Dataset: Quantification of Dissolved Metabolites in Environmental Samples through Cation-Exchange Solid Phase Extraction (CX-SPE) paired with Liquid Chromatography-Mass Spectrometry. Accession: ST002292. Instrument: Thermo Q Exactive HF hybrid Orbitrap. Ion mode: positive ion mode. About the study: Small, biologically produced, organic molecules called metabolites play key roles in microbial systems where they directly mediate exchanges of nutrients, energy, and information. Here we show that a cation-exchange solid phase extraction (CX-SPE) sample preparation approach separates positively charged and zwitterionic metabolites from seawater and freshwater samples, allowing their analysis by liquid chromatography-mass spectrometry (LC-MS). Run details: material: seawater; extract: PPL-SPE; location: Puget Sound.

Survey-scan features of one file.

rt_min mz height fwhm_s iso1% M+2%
3.90 164.107 2.1e4 53 - -
3.90 180.113 2.0e4 24 - -
3.90 82.066 2.0e4 16 - -
3.90 258.279 1.9e4 12 - -
3.91 121.065 3.9e4 7 - -
3.91 244.264 3.2e4 44 - -
3.91 173.092 3.2e4 27 - -
3.91 184.133 3.1e4 18 - -
3.91 195.113 2.9e4 79 - -
3.91 245.113 2.8e4 14 - -
3.91 297.145 2.5e4 9 - -
3.91 198.112 2.4e4 73 - -
3.91 179.118 2.2e4 78 - -
3.91 210.185 2.0e4 37 - -
3.91 248.149 1.8e4 6 - -
3.91 256.154 1.8e4 6 - -
3.93 230.248 9.7e4 24 - -
3.93 297.181 7.3e4 6 - -
3.93 315.300 4.7e4 23 - -
3.93 416.214 3.4e4 57 - -
3.93 112.062 3.3e4 25 - -
3.93 212.897 2.5e4 28 - -
3.93 105.070 2.4e4 39 - -
3.93 144.175 2.3e4 8 - -
3.93 145.097 2.3e4 22 - -
3.93 158.118 2.2e4 21 - -
3.93 227.243 2.0e4 12 - -
3.93 144.081 1.9e4 20 - -
3.93 167.118 1.9e4 22 - -
3.93 315.157 1.9e4 18 - -
3.95 102.055 2.0e4 18 - -
3.95 250.144 1.7e4 9 - -
3.98 154.097 2.6e4 73 - -
3.98 130.061 1.7e4 25 - -
3.98 111.044 1.6e4 15 - -
3.99 294.032 3.1e4 128 - -
3.99 121.076 2.2e4 8 - -
3.99 251.054 2.1e4 30 - -
3.99 279.159 2.0e4 19 - -
3.99 357.967 1.8e4 18 - -
3.99 310.310 1.6e4 21 - -
4.01 209.154 3.6e4 269 - -
4.01 475.297 2.9e4 90 - -
4.01 156.102 2.6e4 57 - -
4.02 680.479 2.9e4 263 - -
4.02 86.097 2.9e4 55 - -
4.02 382.200 2.3e4 16 - -
4.02 149.060 2.3e4 157 - -
4.02 318.300 2.1e4 12 - -
4.02 145.985 1.8e4 11 - -
4.02 386.180 1.8e4 12 - -
4.02 506.039 1.7e4 8 - -
4.04 227.237 2.2e4 44 - -
4.04 298.176 2.1e4 6 - -
4.04 149.014 2.1e4 20 - -
4.04 289.248 1.9e4 13 - -
4.04 354.336 1.7e4 15 - -
4.04 506.205 1.7e4 14 - -
4.04 312.144 1.6e4 13 - -
4.05 227.183 2.5e4 50 - -
4.05 680.994 2.5e4 31 - -
4.05 224.092 2.5e4 80 - -
4.05 313.142 2.4e4 11 - -
4.05 183.077 2.3e4 21 - -
4.05 295.129 2.2e4 21 - -
4.05 392.191 1.9e4 5 - -
4.05 421.048 1.9e4 9 - -
4.05 524.215 1.8e4 23 - -
4.05 358.234 1.6e4 8 - -
4.05 220.169 1.5e4 8 - -
4.07 144.102 2.5e4 33 - -
4.07 161.005 2.5e4 11 - -
4.07 188.092 2.5e4 14 - -
4.07 234.185 2.1e4 40 - -
4.07 439.210 1.9e4 15 - -
4.07 286.201 1.8e4 5 - -
4.07 283.165 1.8e4 6 - -
4.07 295.165 1.6e4 7 - -
4.09 229.199 3.0e4 321 - -
4.09 252.049 2.5e4 76 - -
4.09 410.374 2.3e4 29 - -
4.09 137.071 2.2e4 124 - -
4.09 318.170 2.2e4 23 - -
4.09 150.091 1.9e4 7 - -
4.09 221.128 1.7e4 11 - -
4.10 240.123 2.2e4 8 - -
4.10 493.327 2.0e4 8 - -
4.10 141.066 1.8e4 31 - -
4.10 111.081 1.6e4 12 - -
4.10 82.945 1.6e4 9 - -
4.10 127.062 1.5e4 8 - -
4.10 179.064 1.5e4 13 - -
4.13 121.029 2.5e4 9 - -
4.13 182.118 2.4e4 40 - -
4.13 235.107 1.8e4 12 - -
4.13 170.129 1.7e4 8 - -
4.15 168.065 1.8e4 27 - -
4.15 218.103 1.7e4 7 - -
4.15 233.915 1.6e4 12 - -
4.16 209.128 2.2e4 38 - -
4.16 164.136 1.6e4 10 - -
4.18 243.149 3.0e4 260 - -
4.18 131.082 2.4e4 22 - -
4.20 310.045 1.1e5 308 - -
4.20 216.095 2.8e4 56 - -
4.20 313.142 2.5e4 11 - -
4.20 708.511 2.3e4 7 - -
4.20 366.211 2.3e4 99 - -
4.20 283.128 2.0e4 8 - -
4.20 277.155 1.8e4 7 - -
4.20 316.321 1.7e4 8 - -
4.20 135.044 1.5e4 13 - -
4.21 316.175 2.5e4 128 - -
4.21 236.128 2.3e4 80 - -
4.21 238.108 1.8e4 9 - -
4.23 150.077 2.9e4 19 - -
4.23 227.183 2.4e4 19 - -
4.23 85.040 2.0e4 8 - -
4.23 105.070 2.0e4 10 - -
4.23 406.204 1.9e4 6 - -
4.23 300.144 1.8e4 20 - -
4.23 155.081 1.6e4 10 - -
4.24 196.097 2.7e4 144 - -
4.24 184.097 1.9e4 44 - -
4.24 358.233 1.8e4 18 - -
4.26 67.030 2.3e4 80 - -
4.26 91.095 2.2e4 118 - -
4.26 140.986 2.2e4 35 - -
4.26 436.342 1.6e4 9 - -
4.27 207.124 2.3e4 151 - -
4.27 103.055 2.1e4 35 - -
4.27 145.076 2.1e4 46 - -
4.27 117.102 1.9e4 21 - -
4.27 102.055 1.8e4 11 - -
4.27 193.159 1.7e4 6 - -
4.27 145.097 1.6e4 6 - -
4.27 352.321 1.6e4 8 - -
4.27 252.137 1.6e4 13 - -
4.29 590.063 5.0e4 45 - -
4.29 143.118 2.0e4 20 - -
4.29 354.051 1.8e4 12 - -
4.29 371.229 1.7e4 9 - -
4.29 318.155 1.6e4 5 - -
4.29 240.123 1.6e4 5 - -
4.31 296.160 2.9e4 22 - -
4.31 150.055 2.6e4 26 - -
4.31 212.898 2.4e4 18 - -
4.31 381.109 2.4e4 10 - -
4.31 216.124 2.2e4 12 - -
4.31 197.092 2.1e4 23 - -
4.31 94.045 2.1e4 11 - -
4.31 61.061 2.1e4 14 - -
4.31 283.165 2.0e4 20 - -
4.31 279.159 1.9e4 14 - -
4.31 163.086 1.7e4 12 - -
4.31 89.060 1.7e4 14 - -
4.31 403.233 1.7e4 8 - -
4.31 173.092 1.6e4 5 - -
4.31 115.050 1.6e4 8 - -
4.31 717.127 1.6e4 10 - -
4.32 210.133 3.1e4 29 - -
4.32 176.092 1.8e4 16 - -
4.32 144.081 1.8e4 10 - -
4.32 179.064 1.6e4 15 - -
4.34 164.118 1.9e4 13 - -
4.34 180.113 1.6e4 14 - -
4.35 226.210 1.8e4 9 - -
4.35 217.107 1.7e4 5 - -
4.37 165.076 3.5e4 27 - -
4.37 179.035 2.7e4 13 - -
4.37 180.159 2.6e4 185 - -
4.38 141.102 1.5e4 22 - -
4.40 137.082 1.8e4 20 - -
4.40 275.103 1.7e4 17 - -
4.40 244.154 1.6e4 16 - -
4.40 113.060 1.5e4 7 - -
4.40 406.222 1.5e4 8 - -
4.42 170.027 1.6e4 17 - -
4.43 722.509 3.6e4 176 - -
4.43 220.169 2.4e4 34 - -
4.43 302.138 2.4e4 88 - -
4.43 422.203 2.2e4 8 - -
4.43 177.113 2.1e4 13 - -
4.43 278.139 1.9e4 15 - -
4.43 240.123 1.9e4 8 - -
4.43 152.118 1.7e4 15 - -
4.43 105.070 1.7e4 8 - -
4.45 83.050 2.3e4 23 - -
4.45 318.300 2.3e4 29 - -
4.45 355.102 2.2e4 50 - -
4.45 391.189 2.2e4 38 - -
4.45 61.048 2.1e4 17 - -
4.45 187.058 1.8e4 16 - -
4.45 170.081 1.7e4 10 - -
4.48 121.084 2.2e4 19 - -
4.48 257.165 2.1e4 22 - -
4.49 212.164 2.2e4 50 - -
4.49 370.233 2.0e4 17 - -
4.49 308.185 1.6e4 22 - -
4.51 324.077 4.2e4 158 - -
4.51 208.097 2.5e4 135 - -
4.51 265.118 2.0e4 35 - -
4.51 352.321 1.8e4 15 - -
4.51 439.211 1.8e4 15 - -
4.51 82.053 1.6e4 10 - -
4.53 102.067 5.0e4 16 - -
4.53 464.172 2.5e4 16 - -
4.53 85.040 2.0e4 14 - -
4.53 309.144 1.9e4 40 - -
4.53 204.124 1.8e4 11 - -
4.54 331.201 2.6e4 44 - -
4.54 119.086 2.0e4 51 - -
4.54 167.089 1.8e4 5 - -
4.54 182.190 1.7e4 8 - -
4.54 167.118 1.6e4 7 - -
4.54 217.089 1.5e4 8 - -
4.56 162.055 2.7e4 24 - -
4.56 111.081 1.6e4 14 - -
4.57 156.077 2.8e4 53 - -
4.57 506.039 2.3e4 11 - -
4.57 175.098 2.3e4 24 - -
4.57 332.185 1.9e4 6 - -
4.57 172.097 1.8e4 28 - -
4.57 252.123 1.8e4 29 - -
4.59 227.211 9.8e4 283 - -
4.59 288.289 4.8e4 275 - -
4.59 121.076 1.8e4 13 - -
4.59 226.211 1.5e4 7 - -
4.60 388.196 2.2e4 101 - -
4.60 194.129 2.1e4 51 - -
4.60 371.229 2.0e4 22 - -
4.60 178.986 2.0e4 14 - -
4.60 279.159 1.9e4 13 - -
4.60 216.159 1.7e4 6 - -
4.60 127.061 1.7e4 10 - -
4.60 289.176 1.7e4 21 - -
4.60 329.170 1.6e4 11 - -
4.62 484.057 2.9e4 219 - -
4.62 381.109 2.3e4 8 - -
4.62 297.192 1.9e4 20 - -
4.62 312.144 1.8e4 20 - -
4.63 218.211 2.2e4 12 - -
4.63 354.051 2.0e4 12 - -
4.63 102.055 1.6e4 5 - -
4.63 245.113 1.5e4 23 - -
4.65 112.062 4.2e4 17 - -
4.65 405.135 3.7e4 39 - -
4.65 540.534 2.4e4 66 - -
4.65 105.070 2.2e4 11 - -
4.65 358.233 2.2e4 27 - -
4.65 289.139 2.2e4 37 - -
4.65 145.985 2.0e4 28 - -
4.67 166.080 9.9e4 32 - -
4.67 353.207 3.9e4 49 - -
4.67 153.066 2.2e4 60 - -
4.67 392.191 1.9e4 16 - -
4.67 61.061 1.6e4 11 - -
4.68 238.093 5.6e4 24 - -
4.68 212.897 2.0e4 6 - -
4.68 354.336 1.7e4 12 - -
4.68 398.994 1.7e4 28 - -
4.68 235.108 1.7e4 10 - -
4.68 164.082 1.6e4 8 - -
4.68 310.310 1.6e4 15 - -
4.70 292.014 7.1e4 271 - -
4.70 489.010 3.3e4 14 - -
4.70 439.210 2.0e4 7 - -
4.70 106.065 2.0e4 14 - -
4.70 85.040 1.9e4 5 - -
4.70 620.943 1.8e4 20 - -
4.71 126.077 3.5e4 11 - -
4.71 118.117 2.8e4 13 - -
4.71 120.056 2.6e4 19 - -
4.71 240.142 2.3e4 65 - -
4.71 134.096 1.9e4 22 - -
4.71 108.081 1.8e4 12 - -
4.73 678.996 9.1e4 19 - -
4.73 530.143 8.8e4 20 - -
4.73 144.077 4.4e4 171 - -
4.73 438.193 2.7e4 24 - -
4.73 663.453 2.6e4 86 - -
4.73 150.112 2.5e4 9 - -
4.73 382.150 2.5e4 28 - -
4.73 217.107 2.1e4 30 - -
4.73 493.327 1.9e4 21 - -
4.74 257.151 8.9e4 105 - -
4.74 277.922 1.9e4 8 - -
4.74 243.134 1.9e4 7 - -
4.74 130.061 1.7e4 12 - -
4.74 150.091 1.6e4 6 - -
4.76 192.944 3.7e4 15 - -
4.76 139.098 2.8e4 199 - -
4.76 127.050 2.6e4 69 - -
4.76 227.230 2.3e4 22 - -
4.76 177.113 2.1e4 22 - -
4.76 135.044 2.0e4 54 - -
4.76 225.123 1.8e4 19 - -
4.76 307.129 1.8e4 8 - -
4.76 94.045 1.8e4 8 - -
4.76 216.159 1.6e4 6 - -
4.77 223.977 6.8e4 287 - -
4.77 277.199 4.7e4 248 - -
4.77 680.994 3.5e4 23 - -
4.77 140.107 2.6e4 45 - -
4.77 124.039 2.3e4 20 - -
4.77 283.165 2.3e4 24 - -
4.77 382.200 1.8e4 15 - -
4.77 111.081 1.7e4 10 - -
4.79 615.119 3.0e4 16 - -
4.79 148.993 2.8e4 15 - -
4.79 123.941 2.3e4 11 - -
4.79 182.190 2.0e4 7 - -
4.79 154.097 2.0e4 13 - -
4.79 209.092 1.9e4 13 - -
4.80 213.094 1.1e5 134 - -
4.80 339.345 1.1e5 310 - -
4.80 121.029 2.5e4 127 - -
4.80 144.081 2.5e4 24 - -
4.80 257.113 2.0e4 10 - -
4.80 108.056 1.9e4 37 - -
4.80 140.986 1.6e4 4 - -
4.82 404.032 7.9e4 17 - -
4.82 298.176 2.8e4 55 - -
4.82 197.092 2.3e4 32 - -
4.82 141.066 2.1e4 25 - -
4.82 257.165 1.8e4 42 - -
4.82 94.053 1.8e4 18 - -
4.84 273.089 1.1e5 27 - -
4.84 204.124 2.0e4 8 - -
4.84 251.102 2.0e4 9 - -
4.84 164.107 1.8e4 6 - -
4.84 145.076 1.7e4 9 - -
4.85 268.104 7.1e4 25 - -
4.85 134.090 2.7e4 18 - -
4.85 142.097 2.6e4 64 - -
4.85 134.118 2.2e4 11 - -
4.85 251.985 2.0e4 65 - -
4.85 279.159 2.0e4 10 - -
4.85 89.060 2.0e4 17 - -
4.85 218.211 2.0e4 8 - -
4.85 244.154 1.8e4 21 - -
4.85 167.118 1.7e4 11 - -
4.85 184.097 1.6e4 9 - -
4.85 332.185 1.6e4 6 - -
4.87 278.139 2.0e4 15 - -
4.87 114.055 1.8e4 8 - -
4.87 88.022 1.6e4 14 - -
4.90 103.055 6.2e4 12 - -
4.90 140.071 5.6e4 24 - -
4.90 175.098 2.1e4 25 - -
4.90 163.086 1.9e4 28 - -
4.90 422.202 1.9e4 7 - -
4.91 135.096 9.0e4 21 - -
4.91 209.128 2.3e4 137 - -
4.91 695.144 1.9e4 12 - -
4.91 61.048 1.7e4 22 - -
4.91 117.102 1.6e4 7 - -
4.93 181.102 5.1e4 18 - -
4.93 355.102 2.5e4 57 - -
4.93 138.055 2.3e4 21 - -
4.93 371.327 2.0e4 16 - -
4.93 235.107 1.8e4 7 - -
4.95 216.095 2.6e4 34 - -
4.95 247.166 2.4e4 56 - -
4.95 113.060 2.3e4 29 - -
4.95 237.123 2.3e4 21 - -
4.95 164.118 1.8e4 13 - -
4.95 151.061 1.7e4 5 - -
4.96 216.124 2.0e4 23 - -
4.96 369.101 1.9e4 14 - -
4.96 157.170 1.8e4 9 - -
4.96 708.511 1.7e4 37 - -
4.98 127.125 4.4e4 11 - -
4.98 439.210 2.2e4 8 - -
4.98 506.039 2.2e4 17 - -
4.98 108.081 2.2e4 11 - -
4.98 156.102 1.5e4 7 - -
4.99 65.027 6.2e4 308 - -
4.99 230.118 1.9e4 8 - -
4.99 164.093 1.8e4 11 - -
4.99 150.112 1.7e4 14 - -
4.99 137.082 1.6e4 27 - -
4.99 240.123 1.6e4 17 - -
4.99 310.310 1.6e4 6 - -
5.01 107.049 3.3e4 195 - -
5.01 151.091 3.2e4 27 - -
5.01 82.053 2.0e4 11 - -
5.02 224.100 2.8e4 97 - -
5.02 227.183 2.7e4 51 - -
5.02 256.263 2.4e4 48 - -
5.02 251.985 2.2e4 8 - -
5.02 165.139 2.1e4 27 - -
5.02 258.243 1.9e4 7 - -
5.02 212.164 1.7e4 8 - -
5.02 300.144 1.7e4 12 - -
5.04 141.047 3.4e4 16 - -
5.04 244.133 2.9e4 109 - -
5.04 180.113 1.9e4 13 - -
5.05 236.081 2.7e4 41 - -
5.05 82.049 1.8e4 28 - -
